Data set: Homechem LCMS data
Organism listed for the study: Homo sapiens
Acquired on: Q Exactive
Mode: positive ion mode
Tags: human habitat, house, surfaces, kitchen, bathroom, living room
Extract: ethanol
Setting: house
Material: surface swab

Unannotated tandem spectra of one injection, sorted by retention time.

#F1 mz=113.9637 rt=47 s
113.9636 (35)
108.9582 (23)
90.9477 (100)

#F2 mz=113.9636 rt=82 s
113.9635 (37)
108.9581 (25)
91.0573 (2)
90.9476 (100)
86.0598 (1)

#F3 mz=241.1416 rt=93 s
241.1408 (100)
223.0954 (16)
205.0870 (5)
181.0846 (9)
177.0904 (7)
134.1499 (4)
133.9265 (4)
123.0801 (6)
111.0806 (4)
109.0652 (6)
99.0440 (13)
97.0648 (6)
95.0492 (5)
81.0703 (6)

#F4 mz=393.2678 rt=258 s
393.2638 (100)
205.1224 (35)
163.1116 (40)
149.0961 (34)
135.0799 (39)
127.1117 (35)
125.0960 (60)
123.0802 (39)
119.0854 (33)
109.0648 (43)
107.0854 (48)
99.0442 (36)
93.0697 (36)
81.0700 (36)

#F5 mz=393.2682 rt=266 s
393.2637 (100)
205.1220 (45)
163.1115 (40)
135.0805 (31)
127.1116 (46)
125.0960 (49)
123.0804 (45)
119.0853 (28)
109.0647 (41)
107.0853 (29)
99.0440 (37)
95.0855 (29)
95.0491 (28)
83.0492 (31)

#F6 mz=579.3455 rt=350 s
579.3481 (100)
391.2446 (12)
335.2191 (12)
135.1166 (5)
135.0807 (5)
133.1013 (7)
125.0959 (5)
121.1012 (7)
109.1010 (5)
109.0649 (5)
107.0856 (5)
95.0492 (4)
93.0698 (4)
81.0702 (6)

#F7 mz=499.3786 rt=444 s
499.3811 (100)
481.3640 (12)
465.4113 (5)
399.2876 (16)
343.0649 (5)
276.9603 (5)
194.1267 (6)
134.8796 (4)
121.1006 (7)
109.0649 (5)
107.0850 (5)
95.0855 (6)
93.0698 (5)
81.0702 (6)

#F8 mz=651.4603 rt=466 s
633.4464 (96)
435.3258 (75)
417.3149 (71)
147.1165 (58)
135.0804 (50)
133.1006 (61)
121.1010 (92)
119.0854 (75)
109.1010 (77)
107.0851 (87)
105.0702 (59)
97.1013 (51)
95.0854 (100)
93.0698 (62)

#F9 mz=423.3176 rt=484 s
423.3198 (100)
405.3374 (8)
374.7658 (6)
159.1173 (6)
145.1012 (8)
121.1012 (15)
119.0854 (7)
111.0803 (13)
109.1011 (10)
107.0853 (6)
99.0803 (6)
95.0854 (15)
93.0702 (6)
81.0700 (11)

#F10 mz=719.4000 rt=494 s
719.3969 (100)
599.4479 (16)
281.9836 (3)
252.1986 (4)
